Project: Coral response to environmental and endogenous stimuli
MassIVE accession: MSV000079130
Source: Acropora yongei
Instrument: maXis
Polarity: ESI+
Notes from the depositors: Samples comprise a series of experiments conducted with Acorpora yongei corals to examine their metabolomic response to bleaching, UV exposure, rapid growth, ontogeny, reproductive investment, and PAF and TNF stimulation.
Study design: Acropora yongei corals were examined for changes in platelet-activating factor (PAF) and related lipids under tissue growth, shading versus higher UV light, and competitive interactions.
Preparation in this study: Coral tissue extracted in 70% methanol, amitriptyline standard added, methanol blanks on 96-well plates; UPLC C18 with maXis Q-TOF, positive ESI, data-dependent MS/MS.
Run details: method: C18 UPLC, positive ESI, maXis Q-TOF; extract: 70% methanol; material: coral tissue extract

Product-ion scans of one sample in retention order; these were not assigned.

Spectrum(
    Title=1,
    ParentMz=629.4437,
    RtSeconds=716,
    peakList=[
    (158.963,40),
    (183.172,16),
    (203.104,18),
    (218.920,14),
    (219.003,16),
    (220.913,13),
    (226.954,71),
    (228.958,34),
    (243.947,17),
    (256.954,20),
    (265.987,15),
    (293.207,14),
    (405.262,14),
    (415.247,20),
    (415.320,14),
    (430.913,16),
    (490.868,19),
    (517.423,22),
    (559.466,15),
    (559.514,29),
    (560.540,21),
    (561.490,100),
    (562.495,58),
    (563.508,67),
    (564.507,15),
    (583.448,15),
    (611.407,24),
    (627.513,19)
]
)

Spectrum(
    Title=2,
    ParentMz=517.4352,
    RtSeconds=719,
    peakList=[
    (106.952,7),
    (158.964,12),
    (160.971,5),
    (175.960,8),
    (197.084,7),
    (226.953,19),
    (243.943,8),
    (244.035,5),
    (244.978,6),
    (268.940,6),
    (275.134,9),
    (279.112,6),
    (292.196,5),
    (295.153,6),
    (315.193,9),
    (323.140,5),
    (336.919,6),
    (381.297,5),
    (413.218,6),
    (459.229,5),
    (481.289,9),
    (484.285,4),
    (515.443,100)
]
)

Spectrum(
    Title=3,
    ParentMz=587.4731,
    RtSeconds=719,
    peakList=[
    (129.987,12),
    (158.962,11),
    (178.064,10),
    (200.956,10),
    (201.017,8),
    (226.952,36),
    (227.960,9),
    (235.166,9),
    (238.966,8),
    (245.068,10),
    (265.962,10),
    (270.970,8),
    (336.918,8),
    (345.235,12),
    (362.959,10),
    (391.231,8),
    (404.934,10),
    (417.338,8),
    (453.252,10),
    (477.401,10),
    (516.446,18),
    (517.461,100),
    (518.465,41),
    (519.468,13),
    (543.496,8),
    (584.524,8),
    (585.475,9),
    (585.512,16)
]
)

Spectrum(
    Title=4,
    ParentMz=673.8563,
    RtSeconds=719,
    peakList=[
    (129.987,16),
    (198.957,29),
    (200.952,74),
    (226.953,100),
    (243.134,14),
    (265.963,59),
    (294.944,14),
    (309.054,19),
    (311.930,17),
    (336.932,56),
    (352.891,20),
    (392.922,14),
    (393.298,24),
    (418.388,19),
    (430.914,25),
    (446.918,15),
    (447.419,16),
    (459.385,24),
    (489.387,17),
    (519.484,14),
    (521.781,14),
    (603.494,14),
    (605.518,17),
    (605.553,15),
    (610.466,17),
    (629.549,21),
    (670.682,28),
    (671.530,25)
]
)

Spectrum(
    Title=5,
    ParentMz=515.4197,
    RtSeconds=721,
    peakList=[
    (49.944,40),
    (51.058,31),
    (106.964,46),
    (107.980,58),
    (107.998,30),
    (158.987,100),
    (159.988,38),
    (174.967,33),
    (190.951,37),
    (226.997,67),
    (227.093,17),
    (230.970,52),
    (239.958,44),
    (243.054,33),
    (244.966,38),
    (251.116,45),
    (262.705,21),
    (265.999,53),
    (266.083,17),
    (291.228,24),
    (294.207,33),
    (381.347,27),
    (382.241,28),
    (383.370,35),
    (450.439,23),
    (489.659,16),
    (510.056,19),
    (513.423,30)
]
)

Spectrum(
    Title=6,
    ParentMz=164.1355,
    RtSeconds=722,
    peakList=[
    (106.073,8),
    (106.919,4),
    (107.087,8),
    (108.081,6),
    (119.087,8),
    (120.098,21),
    (121.105,8),
    (122.106,7),
    (133.099,8),
    (134.115,95),
    (135.123,100),
    (136.130,31),
    (146.118,7),
    (147.126,7),
    (148.133,18),
    (149.141,22),
    (160.953,5)
]
)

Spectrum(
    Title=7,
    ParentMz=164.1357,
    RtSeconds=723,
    peakList=[
    (95.075,6),
    (106.081,8),
    (107.084,6),
    (107.102,6),
    (117.090,6),
    (120.098,15),
    (121.103,17),
    (134.114,59),
    (135.123,100),
    (136.126,16),
    (137.124,6),
    (146.110,8),
    (148.134,9),
    (149.144,11),
    (150.139,6)
]
)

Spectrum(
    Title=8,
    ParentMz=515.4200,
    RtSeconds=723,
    peakList=[
    (106.965,51),
    (107.984,50),
    (137.024,38),
    (158.983,79),
    (159.985,54),
    (164.079,60),
    (174.963,54),
    (188.129,22),
    (198.004,47),
    (226.977,100),
    (242.964,52),
    (248.116,19),
    (259.190,43),
    (266.003,65),
    (291.234,42),
    (311.138,52),
    (381.848,38),
    (458.884,25),
    (513.044,36),
    (513.315,30),
    (513.455,57)
]
)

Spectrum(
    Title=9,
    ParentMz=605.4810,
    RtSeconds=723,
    peakList=[
    (132.984,19),
    (158.984,31),
    (191.169,22),
    (192.133,18),
    (198.001,55),
    (198.029,20),
    (200.981,47),
    (207.162,18),
    (208.174,21),
    (220.172,17),
    (226.986,70),
    (227.992,20),
    (230.957,21),
    (237.139,20),
    (265.997,100),
    (268.974,22),
    (298.958,20),
    (377.106,19),
    (393.348,19),
    (418.398,18),
    (445.435,20),
    (447.436,20),
    (487.451,19),
    (489.461,36),
    (502.938,19),
    (519.330,20),
    (587.589,18),
    (603.574,30)
]
)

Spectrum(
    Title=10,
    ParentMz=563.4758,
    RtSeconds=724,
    peakList=[
    (90.982,7),
    (102.136,8),
    (141.136,6),
    (158.971,65),
    (172.981,6),
    (178.096,6),
    (179.149,6),
    (200.969,8),
    (216.927,7),
    (226.960,100),
    (228.967,9),
    (230.968,7),
    (243.129,6),
    (249.226,9),
    (268.967,5),
    (277.229,7),
    (277.262,7),
    (291.889,6),
    (294.953,6),
    (353.108,6),
    (357.161,8),
    (430.935,13),
    (446.387,8),
    (556.819,6),
    (560.494,14),
    (560.539,7),
    (561.459,7),
    (561.509,28)
]
)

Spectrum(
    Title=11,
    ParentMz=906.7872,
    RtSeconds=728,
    peakList=[
    (158.963,14),
    (200.958,10),
    (226.952,48),
    (294.937,13),
    (295.935,9),
    (362.928,66),
    (363.932,9),
    (372.069,8),
    (430.913,100),
    (431.923,8),
    (432.910,12),
    (434.311,7),
    (477.385,7),
    (498.903,62),
    (499.904,11),
    (505.405,8),
    (566.729,7),
    (566.885,20),
    (567.843,9),
    (567.895,11),
    (634.882,15),
    (702.853,13),
    (770.847,11),
    (771.829,7),
    (835.645,11),
    (838.852,8),
    (839.842,8),
    (893.810,7)
]
)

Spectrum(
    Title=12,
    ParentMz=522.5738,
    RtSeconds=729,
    peakList=[
    (121.103,33),
    (140.151,35),
    (140.960,23),
    (158.967,23),
    (200.948,47),
    (204.151,28),
    (221.107,22),
    (223.097,27),
    (226.949,100),
    (270.315,21),
    (271.328,25),
    (311.923,19),
    (353.187,24),
    (370.314,26),
    (385.166,20),
    (385.197,27),
    (414.296,30),
    (431.356,24),
    (452.219,32),
    (505.978,22),
    (518.410,40),
    (519.081,25),
    (519.448,28),
    (520.578,29)
]
)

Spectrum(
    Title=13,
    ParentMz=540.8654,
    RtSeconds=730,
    peakList=[
    (107.965,17),
    (129.987,11),
    (132.965,14),
    (135.000,45),
    (158.965,44),
    (175.111,14),
    (176.975,19),
    (195.102,23),
    (200.952,100),
    (216.921,15),
    (226.953,38),
    (227.953,11),
    (243.943,13),
    (244.919,12),
    (263.239,20),
    (265.965,19),
    (266.959,16),
    (267.968,12),
    (270.977,10),
    (275.266,11),
    (300.315,16),
    (334.959,16),
    (396.299,16),
    (402.308,11),
    (447.327,11),
    (473.195,18),
    (504.190,9),
    (539.311,13)
]
)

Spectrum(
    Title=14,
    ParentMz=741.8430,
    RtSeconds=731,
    peakList=[
    (61.931,16),
    (158.960,18),
    (200.953,42),
    (226.952,100),
    (251.094,18),
    (265.961,95),
    (336.926,29),
    (337.931,21),
    (354.981,16),
    (362.930,40),
    (375.950,16),
    (385.315,16),
    (401.943,31),
    (404.913,19),
    (404.948,29),
    (430.918,72),
    (443.318,15),
    (451.281,17),
    (472.910,18),
    (540.436,19),
    (570.870,21),
    (584.926,17),
    (622.421,15),
    (626.469,15),
    (636.914,15),
    (640.857,15),
    (717.879,16),
    (727.428,17)
]
)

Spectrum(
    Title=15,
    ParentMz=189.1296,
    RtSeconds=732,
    peakList=[
    (108.904,11),
    (132.066,4),
    (134.098,100),
    (135.103,15),
    (145.093,16),
    (149.120,65),
    (160.094,7),
    (160.114,14),
    (171.095,12),
    (174.120,14),
    (175.139,21)
]
)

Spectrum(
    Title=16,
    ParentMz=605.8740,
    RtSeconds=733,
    peakList=[
    (158.964,25),
    (180.119,16),
    (197.969,15),
    (200.953,100),
    (204.151,23),
    (226.954,45),
    (242.915,16),
    (265.958,56),
    (267.976,18),
    (269.973,16),
    (291.120,15),
    (333.956,16),
    (336.930,30),
    (366.907,16),
    (380.130,19),
    (446.383,19),
    (475.377,21),
    (476.414,15),
    (489.420,16),
    (503.821,17),
    (518.408,16),
    (521.807,18),
    (540.840,21),
    (584.845,17),
    (600.836,18),
    (601.500,20),
    (603.484,26),
    (603.524,32)
]
)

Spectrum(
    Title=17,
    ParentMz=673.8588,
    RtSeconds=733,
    peakList=[
    (129.986,18),
    (158.967,29),
    (200.954,68),
    (222.180,17),
    (226.955,95),
    (228.964,20),
    (264.942,17),
    (265.965,100),
    (298.914,19),
    (306.253,20),
    (311.012,18),
    (319.271,18),
    (333.938,16),
    (336.927,70),
    (349.279,16),
    (362.932,20),
    (379.917,16),
    (404.920,30),
    (410.188,17),
    (430.917,24),
    (434.923,17),
    (447.382,17),
    (447.915,33),
    (545.515,17),
    (563.331,16),
    (584.114,16),
    (646.898,23),
    (671.542,18)
]
)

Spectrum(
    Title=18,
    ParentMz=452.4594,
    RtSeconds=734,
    peakList=[
    (122.108,29),
    (149.063,65),
    (158.968,42),
    (181.951,54),
    (200.207,52),
    (200.951,34),
    (201.202,27),
    (219.129,58),
    (226.949,55),
    (228.244,100),
    (240.049,44),
    (247.093,43),
    (256.265,58),
    (259.018,28),
    (284.288,19),
    (320.988,38),
    (323.185,40),
    (347.285,54),
    (348.109,46),
    (350.955,44),
    (406.255,41),
    (450.081,35)
]
)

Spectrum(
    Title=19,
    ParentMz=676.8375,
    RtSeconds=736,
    peakList=[
    (158.968,13),
    (226.954,21),
    (244.927,10),
    (249.162,23),
    (265.963,18),
    (268.943,10),
    (268.964,12),
    (270.972,10),
    (334.964,10),
    (336.861,16),
    (336.930,100),
    (338.963,14),
    (362.926,19),
    (379.903,9),
    (401.941,20),
    (404.916,26),
    (405.927,12),
    (405.971,12),
    (409.302,9),
    (430.927,25),
    (447.903,9),
    (472.903,22),
    (474.475,10),
    (515.435,11),
    (537.937,10),
    (540.895,13),
    (541.914,13),
    (587.871,17)
]
)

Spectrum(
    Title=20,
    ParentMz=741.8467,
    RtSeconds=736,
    peakList=[
    (132.989,11),
    (158.965,20),
    (197.981,12),
    (200.955,35),
    (226.953,100),
    (239.956,15),
    (242.922,12),
    (265.963,74),
    (294.947,10),
    (329.166,11),
    (332.100,11),
    (333.957,12),
    (336.930,42),
    (337.932,10),
    (362.926,25),
    (368.865,10),
    (380.946,12),
    (401.939,13),
    (404.917,39),
    (417.378,14),
    (430.917,12),
    (439.314,10),
    (472.909,19),
    (512.913,10),
    (515.887,11),
    (644.562,11),
    (647.907,11),
    (650.894,11)
]
)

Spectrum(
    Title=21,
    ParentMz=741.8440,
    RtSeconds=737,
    peakList=[
    (90.976,15),
    (129.991,20),
    (158.965,41),
    (200.954,47),
    (226.952,39),
    (264.932,15),
    (265.963,100),
    (268.937,15),
    (333.945,22),
    (336.926,52),
    (353.911,19),
    (379.925,19),
    (389.296,22),
    (404.904,31),
    (404.914,18),
    (421.123,18),
    (421.895,17),
    (430.921,38),
    (446.883,19),
    (450.040,17),
    (467.263,17),
    (472.901,35),
    (475.455,17),
    (476.384,21),
    (514.893,16),
    (529.445,16),
    (544.405,18),
    (683.503,16)
]
)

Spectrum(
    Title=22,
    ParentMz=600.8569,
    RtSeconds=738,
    peakList=[
    (150.136,10),
    (158.964,35),
    (208.957,13),
    (226.954,100),
    (227.959,11),
    (243.939,13),
    (294.941,18),
    (306.253,11),
    (326.907,10),
    (336.920,13),
    (362.928,31),
    (393.907,11),
    (396.887,13),
    (430.915,62),
    (431.919,16),
    (432.403,11),
    (465.238,10),
    (473.387,14),
    (475.386,12),
    (476.389,10),
    (478.397,10),
    (489.400,11),
    (498.902,20),
    (498.939,10),
    (531.476,10),
    (559.521,12),
    (566.902,18),
    (599.237,10)
]
)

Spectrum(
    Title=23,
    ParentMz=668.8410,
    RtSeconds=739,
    peakList=[
    (158.960,10),
    (200.956,10),
    (217.109,14),
    (226.952,100),
    (279.326,8),
    (294.944,19),
    (330.853,9),
    (336.922,8),
    (362.925,49),
    (363.930,23),
    (366.895,8),
    (394.890,26),
    (404.907,8),
    (430.914,44),
    (431.926,11),
    (435.342,11),
    (465.379,13),
    (466.848,14),
    (498.900,37),
    (499.927,9),
    (511.393,9),
    (530.850,9),
    (566.878,10),
    (566.895,20),
    (603.520,12),
    (626.524,10),
    (634.881,14),
    (638.848,10)
]
)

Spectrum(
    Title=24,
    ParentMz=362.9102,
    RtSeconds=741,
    peakList=[
    (90.977,39),
    (126.049,12),
    (149.118,9),
    (158.963,100),
    (159.960,17),
    (214.046,11),
    (226.954,33),
    (227.953,10),
    (230.058,20),
    (231.066,31),
    (232.057,22),
    (240.060,54),
    (240.084,8),
    (242.059,15),
    (249.151,14),
    (361.162,10),
    (361.246,12)
]
)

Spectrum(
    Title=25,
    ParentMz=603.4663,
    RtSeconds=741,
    peakList=[
    (90.979,12),
    (129.988,28),
    (152.088,12),
    (158.965,56),
    (197.971,12),
    (200.951,13),
    (226.951,100),
    (230.061,12),
    (250.185,13),
    (265.964,23),
    (266.985,15),
    (294.940,12),
    (306.265,14),
    (320.269,18),
    (361.309,12),
    (362.329,12),
    (364.929,12),
    (367.904,14),
    (430.911,25),
    (451.216,12),
    (473.384,18),
    (474.892,13),
    (475.377,14),
    (476.376,13),
    (487.386,14),
    (489.402,20),
    (594.866,13),
    (601.461,12)
]
)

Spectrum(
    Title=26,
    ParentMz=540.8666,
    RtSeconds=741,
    peakList=[
    (129.988,28),
    (132.986,14),
    (158.965,27),
    (174.939,13),
    (182.957,8),
    (198.974,16),
    (200.953,100),
    (226.948,31),
    (240.069,12),
    (241.771,9),
    (242.830,4),
    (242.920,15),
    (243.938,9),
    (255.177,12),
    (265.958,34),
    (266.964,15),
    (267.154,15),
    (268.962,9),
    (286.300,8),
    (308.956,9),
    (309.170,8),
    (362.932,7),
    (365.199,11),
    (457.192,10),
    (470.440,12),
    (471.083,8),
    (497.242,13),
    (523.332,10)
]
)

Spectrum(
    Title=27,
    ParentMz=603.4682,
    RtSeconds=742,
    peakList=[
    (123.003,18),
    (129.988,15),
    (158.966,26),
    (165.054,8),
    (200.946,8),
    (222.163,8),
    (226.951,100),
    (227.966,11),
    (233.150,9),
    (234.151,8),
    (237.117,8),
    (243.960,8),
    (264.121,8),
    (264.211,8),
    (265.960,15),
    (298.919,8),
    (306.247,8),
    (319.277,9),
    (336.935,8),
    (347.288,10),
    (361.306,9),
    (375.331,8),
    (475.373,11),
    (475.387,14),
    (489.391,18),
    (503.415,13),
    (528.489,10),
    (601.510,8)
]
)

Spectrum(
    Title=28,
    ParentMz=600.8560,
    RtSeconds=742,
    peakList=[
    (122.997,9),
    (158.963,16),
    (160.973,11),
    (193.119,10),
    (226.952,100),
    (227.953,9),
    (230.940,10),
    (265.964,11),
    (294.940,24),
    (298.922,9),
    (306.252,12),
    (319.258,10),
    (327.043,9),
    (335.304,9),
    (362.921,39),
    (389.340,10),
    (404.901,10),
    (430.916,16),
    (431.916,12),
    (442.385,9),
    (456.375,9),
    (460.390,13),
    (473.401,9),
    (498.896,28),
    (499.918,10),
    (528.498,9),
    (598.886,14),
    (598.920,10)
]
)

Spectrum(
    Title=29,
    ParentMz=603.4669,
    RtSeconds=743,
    peakList=[
    (123.004,29),
    (130.987,10),
    (158.964,38),
    (193.080,12),
    (221.108,13),
    (221.144,12),
    (226.952,100),
    (249.166,14),
    (263.232,12),
    (264.221,11),
    (265.961,17),
    (294.932,16),
    (298.908,10),
    (303.193,10),
    (319.254,15),
    (333.272,20),
    (334.280,19),
    (361.307,11),
    (362.925,26),
    (430.912,12),
    (432.313,11),
    (465.427,13),
    (472.452,11),
    (475.373,19),
    (566.443,10),
    (587.498,10),
    (601.372,15),
    (601.468,16)
]
)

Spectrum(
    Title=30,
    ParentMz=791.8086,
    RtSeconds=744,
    peakList=[
    (129.991,18),
    (158.964,16),
    (174.939,20),
    (226.950,100),
    (265.961,13),
    (267.030,18),
    (277.176,16),
    (294.930,23),
    (295.946,16),
    (362.924,21),
    (406.296,16),
    (431.924,14),
    (447.898,24),
    (448.387,15),
    (456.829,13),
    (463.356,16),
    (483.377,13),
    (498.906,31),
    (515.896,15),
    (522.586,13),
    (523.601,29),
    (546.826,20),
    (584.854,16),
    (605.899,13),
    (608.866,14),
    (634.871,19),
    (702.859,25),
    (741.881,27)
]
)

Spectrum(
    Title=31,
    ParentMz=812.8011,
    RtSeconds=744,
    peakList=[
    (150.128,100),
    (151.131,31),
    (158.962,20),
    (198.958,16),
    (226.951,34),
    (243.935,18),
    (249.156,21),
    (265.965,31),
    (294.933,18),
    (329.209,19),
    (335.187,16),
    (336.925,35),
    (362.916,16),
    (371.293,20),
    (469.926,17),
    (472.903,22),
    (537.912,27),
    (540.887,26),
    (557.437,18),
    (606.901,16),
    (608.894,17),
    (610.907,16),
    (636.874,17),
    (673.884,19),
    (676.936,17),
    (718.855,18),
    (770.848,16),
    (810.573,18)
]
)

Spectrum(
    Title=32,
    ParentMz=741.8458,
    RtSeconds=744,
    peakList=[
    (135.003,15),
    (200.954,52),
    (226.950,100),
    (242.931,13),
    (265.962,66),
    (266.113,15),
    (266.966,18),
    (268.968,14),
    (281.080,14),
    (294.937,27),
    (310.921,15),
    (333.964,20),
    (336.927,65),
    (352.889,13),
    (401.951,25),
    (404.911,29),
    (430.918,18),
    (431.911,14),
    (447.393,13),
    (470.924,22),
    (498.899,17),
    (510.881,19),
    (540.886,15),
    (559.520,14),
    (566.855,16),
    (603.829,14),
    (606.502,14),
    (695.626,17)
]
)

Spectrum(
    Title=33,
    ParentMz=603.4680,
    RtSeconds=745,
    peakList=[
    (99.111,10),
    (123.011,9),
    (129.988,19),
    (137.056,11),
    (158.965,37),
    (162.935,9),
    (166.096,10),
    (185.079,9),
    (209.150,9),
    (222.157,9),
    (226.951,100),
    (230.919,11),
    (263.202,9),
    (265.958,29),
    (294.007,9),
    (294.932,22),
    (306.249,14),
    (317.177,10),
    (352.900,8),
    (361.310,11),
    (362.925,27),
    (364.939,9),
    (430.936,10),
    (442.367,10),
    (445.375,11),
    (477.392,11),
    (578.685,12),
    (585.477,8)
]
)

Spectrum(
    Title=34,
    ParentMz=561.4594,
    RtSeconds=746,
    peakList=[
    (107.087,13),
    (156.946,14),
    (163.109,25),
    (193.094,13),
    (200.950,16),
    (202.963,14),
    (221.186,15),
    (222.867,14),
    (226.951,43),
    (233.142,19),
    (265.971,16),
    (276.243,15),
    (287.196,15),
    (294.958,16),
    (297.081,15),
    (303.214,14),
    (319.205,13),
    (348.299,14),
    (375.336,14),
    (401.333,18),
    (432.367,18),
    (434.356,14),
    (445.368,28),
    (460.401,14),
    (473.397,100),
    (474.403,38),
    (545.511,13),
    (559.532,24)
]
)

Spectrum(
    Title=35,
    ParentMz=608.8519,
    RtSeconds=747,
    peakList=[
    (129.994,19),
    (139.120,18),
    (158.961,22),
    (172.118,20),
    (200.952,81),
    (211.202,21),
    (226.951,47),
    (242.932,21),
    (265.962,37),
    (270.973,30),
    (294.941,19),
    (333.270,18),
    (336.929,100),
    (337.940,23),
    (362.302,16),
    (362.918,21),
    (362.940,23),
    (377.304,23),
    (379.898,17),
    (401.946,40),
    (404.917,54),
    (405.366,17),
    (407.195,21),
    (430.912,41),
    (489.382,21),
    (519.419,20),
    (585.486,22),
    (606.510,19)
]
)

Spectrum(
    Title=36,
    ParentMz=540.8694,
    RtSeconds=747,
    peakList=[
    (111.114,9),
    (129.990,11),
    (158.961,12),
    (174.939,13),
    (197.970,10),
    (198.160,11),
    (200.951,100),
    (205.038,14),
    (226.954,72),
    (239.967,14),
    (265.963,82),
    (269.115,11),
    (270.980,16),
    (295.084,14),
    (336.928,56),
    (338.918,12),
    (362.924,18),
    (379.910,13),
    (404.917,15),
    (430.922,10),
    (442.205,14),
    (447.910,10),
    (454.973,12),
    (504.483,14),
    (537.615,11),
    (538.113,11),
    (538.602,12),
    (539.305,11)
]
)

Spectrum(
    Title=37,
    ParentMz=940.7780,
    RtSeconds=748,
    peakList=[
    (135.104,15),
    (226.959,100),
    (294.956,17),
    (362.935,19),
    (364.943,15),
    (365.019,14),
    (391.329,16),
    (399.219,14),
    (430.925,23),
    (498.928,28),
    (515.017,15),
    (530.053,14),
    (531.015,14),
    (533.467,14),
    (537.954,14),
    (561.505,21),
    (564.530,16),
    (634.907,17),
    (634.968,14),
    (647.395,15),
    (666.847,14),
    (702.900,21),
    (720.454,16),
    (746.916,15),
    (787.742,18),
    (839.370,14),
    (839.874,16),
    (906.862,17)
]
)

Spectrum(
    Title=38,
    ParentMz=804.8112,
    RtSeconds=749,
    peakList=[
    (158.979,8),
    (197.992,11),
    (198.979,9),
    (226.977,100),
    (265.999,9),
    (267.180,8),
    (294.968,38),
    (362.967,34),
    (364.968,9),
    (377.337,10),
    (430.959,24),
    (432.953,8),
    (446.920,8),
    (469.969,16),
    (498.967,14),
    (499.953,10),
    (504.279,8),
    (531.925,8),
    (532.898,8),
    (561.529,9),
    (566.945,24),
    (567.942,10),
    (568.958,8),
    (634.935,12),
    (635.956,8),
    (667.913,15),
    (770.924,15),
    (796.940,8)
]
)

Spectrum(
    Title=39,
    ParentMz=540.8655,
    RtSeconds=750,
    peakList=[
    (109.112,14),
    (111.901,16),
    (130.001,15),
    (133.005,17),
    (135.019,20),
    (158.980,13),
    (174.958,13),
    (181.098,14),
    (195.157,13),
    (198.003,17),
    (200.976,100),
    (201.984,12),
    (226.976,26),
    (238.967,14),
    (243.962,18),
    (246.102,17),
    (265.994,13),
    (267.306,19),
    (279.262,20),
    (311.001,10),
    (311.971,13),
    (312.970,17),
    (335.239,19),
    (336.957,11),
    (336.983,14),
    (407.144,13),
    (447.110,11),
    (538.370,12)
]
)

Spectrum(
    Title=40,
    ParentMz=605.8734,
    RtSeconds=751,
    peakList=[
    (123.031,16),
    (130.006,22),
    (158.991,31),
    (198.010,18),
    (200.986,51),
    (226.993,100),
    (235.126,14),
    (243.007,20),
    (253.031,14),
    (266.012,40),
    (267.023,22),
    (268.990,18),
    (297.079,14),
    (319.184,14),
    (347.362,18),
    (370.973,16),
    (371.226,16),
    (378.982,15),
    (433.457,14),
    (447.447,15),
    (461.476,23),
    (488.448,16),
    (491.533,15),
    (515.497,16),
    (518.542,19),
    (541.623,15),
    (603.505,17),
    (603.612,15)
]
)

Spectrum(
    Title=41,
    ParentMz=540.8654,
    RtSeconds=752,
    peakList=[
    (130.006,17),
    (133.009,11),
    (145.982,21),
    (158.990,15),
    (160.992,11),
    (181.185,10),
    (183.162,10),
    (198.003,26),
    (200.984,100),
    (203.101,22),
    (226.989,18),
    (266.008,15),
    (279.280,19),
    (282.315,15),
    (284.957,14),
    (308.003,18),
    (335.023,7),
    (335.300,7),
    (337.037,16),
    (471.362,10),
    (484.371,6),
    (520.665,11),
    (537.715,15)
]
)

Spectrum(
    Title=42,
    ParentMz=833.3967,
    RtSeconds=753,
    peakList=[
    (131.994,17),
    (226.988,100),
    (227.986,15),
    (229.000,19),
    (266.000,17),
    (294.985,32),
    (319.047,22),
    (362.986,26),
    (377.330,22),
    (390.004,14),
    (409.232,16),
    (421.980,16),
    (430.973,26),
    (431.982,18),
    (445.445,15),
    (447.428,16),
    (473.014,15),
    (473.408,16),
    (473.443,15),
    (488.937,15),
    (489.948,16),
    (556.983,16),
    (558.958,15),
    (561.593,15),
    (583.556,15),
    (693.972,16),
    (829.847,14),
    (831.849,14)
]
)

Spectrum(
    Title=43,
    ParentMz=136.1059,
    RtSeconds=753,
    peakList=[
    (91.058,5),
    (93.076,4),
    (94.070,4),
    (103.057,4),
    (104.054,7),
    (105.076,4),
    (106.072,12),
    (107.079,4),
    (117.056,7),
    (118.069,8),
    (120.087,53),
    (121.095,100),
    (122.099,16),
    (132.086,4),
    (134.104,16)
]
)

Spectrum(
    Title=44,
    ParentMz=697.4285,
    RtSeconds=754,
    peakList=[
    (150.136,19),
    (158.977,21),
    (177.127,25),
    (200.960,18),
    (219.048,19),
    (226.963,100),
    (265.969,20),
    (289.913,26),
    (295.956,20),
    (331.271,19),
    (352.900,17),
    (354.900,42),
    (362.937,22),
    (375.348,18),
    (405.356,28),
    (416.371,19),
    (420.896,20),
    (422.659,18),
    (430.936,20),
    (444.384,19),
    (445.384,30),
    (446.393,25),
    (461.046,18),
    (561.524,34),
    (562.512,21),
    (629.560,18),
    (630.552,27),
    (632.568,18)
]
)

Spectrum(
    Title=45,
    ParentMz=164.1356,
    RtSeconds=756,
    peakList=[
    (107.075,9),
    (108.077,7),
    (117.066,8),
    (119.080,10),
    (120.028,5),
    (120.082,12),
    (121.085,7),
    (122.092,6),
    (123.103,7),
    (132.080,9),
    (134.097,75),
    (135.105,100),
    (135.135,11),
    (136.109,24),
    (137.113,9),
    (146.097,9),
    (148.114,46),
    (149.123,12),
    (150.126,9),
    (162.126,5)
]
)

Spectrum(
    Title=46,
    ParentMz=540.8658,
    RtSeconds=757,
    peakList=[
    (129.987,28),
    (130.993,14),
    (135.010,10),
    (149.132,13),
    (158.969,9),
    (197.975,10),
    (200.955,100),
    (201.952,15),
    (226.956,19),
    (265.963,9),
    (267.961,13),
    (296.159,16),
    (335.151,9),
    (336.932,7),
    (361.163,16),
    (381.254,10),
    (436.371,5),
    (465.249,4),
    (497.216,8),
    (497.296,9),
    (501.365,8),
    (526.411,9),
    (538.613,7)
]
)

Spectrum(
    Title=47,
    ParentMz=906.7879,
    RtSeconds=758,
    peakList=[
    (158.966,10),
    (216.925,6),
    (226.953,57),
    (227.952,14),
    (294.941,8),
    (320.253,5),
    (362.929,52),
    (430.917,100),
    (431.910,9),
    (432.924,5),
    (450.884,5),
    (477.383,6),
    (490.870,5),
    (498.903,43),
    (499.915,12),
    (500.900,6),
    (561.492,5),
    (565.604,5),
    (566.895,26),
    (567.011,5),
    (568.899,9),
    (634.883,7),
    (634.933,5),
    (637.909,5),
    (641.594,5),
    (649.324,5),
    (702.872,10),
    (903.605,5)
]
)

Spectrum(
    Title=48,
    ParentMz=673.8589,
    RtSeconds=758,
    peakList=[
    (123.008,24),
    (129.993,20),
    (137.122,17),
    (158.966,29),
    (174.935,20),
    (200.952,81),
    (226.952,100),
    (227.960,20),
    (232.893,17),
    (235.131,21),
    (261.203,20),
    (265.964,87),
    (270.981,26),
    (304.979,18),
    (336.927,25),
    (362.922,25),
    (401.951,18),
    (404.351,20),
    (404.968,18),
    (442.401,19),
    (445.369,17),
    (446.904,29),
    (447.379,18),
    (468.136,23),
    (589.522,19),
    (603.494,24),
    (627.526,17),
    (639.428,17)
]
)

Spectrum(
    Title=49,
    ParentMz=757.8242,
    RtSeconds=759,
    peakList=[
    (72.970,17),
    (158.966,18),
    (158.990,24),
    (209.122,16),
    (218.913,19),
    (226.951,100),
    (244.225,18),
    (265.968,16),
    (277.171,16),
    (294.931,28),
    (304.971,16),
    (354.893,16),
    (362.927,65),
    (363.929,32),
    (398.671,16),
    (418.848,19),
    (420.886,16),
    (430.913,39),
    (446.879,16),
    (472.889,19),
    (520.591,19),
    (556.861,30),
    (619.542,21),
    (620.530,20),
    (624.834,17),
    (673.881,25),
    (702.864,23),
    (719.284,18)
]
)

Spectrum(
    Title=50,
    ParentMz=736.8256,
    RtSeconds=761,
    peakList=[
    (158.964,37),
    (226.952,100),
    (227.945,28),
    (228.959,18),
    (294.936,38),
    (295.008,15),
    (353.094,15),
    (362.925,92),
    (363.916,13),
    (369.063,13),
    (394.887,14),
    (401.938,16),
    (430.916,76),
    (431.340,15),
    (431.946,19),
    (465.126,14),
    (466.212,13),
    (488.909,14),
    (498.901,40),
    (524.833,17),
    (566.906,31),
    (601.531,14),
    (603.492,29),
    (634.871,25),
    (667.846,15),
    (694.848,16),
    (702.750,16),
    (702.885,14)
]
)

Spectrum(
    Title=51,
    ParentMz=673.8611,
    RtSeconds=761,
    peakList=[
    (106.951,17),
    (129.987,46),
    (132.985,14),
    (158.965,16),
    (165.084,15),
    (185.826,16),
    (200.951,41),
    (226.949,100),
    (262.856,16),
    (263.215,19),
    (265.963,65),
    (288.941,16),
    (294.935,29),
    (295.962,15),
    (336.926,31),
    (347.299,14),
    (369.897,17),
    (404.915,16),
    (415.930,17),
    (431.340,21),
    (450.389,17),
    (465.203,15),
    (528.500,18),
    (603.491,16),
    (619.326,16),
    (628.547,14),
    (670.456,18),
    (670.972,19)
]
)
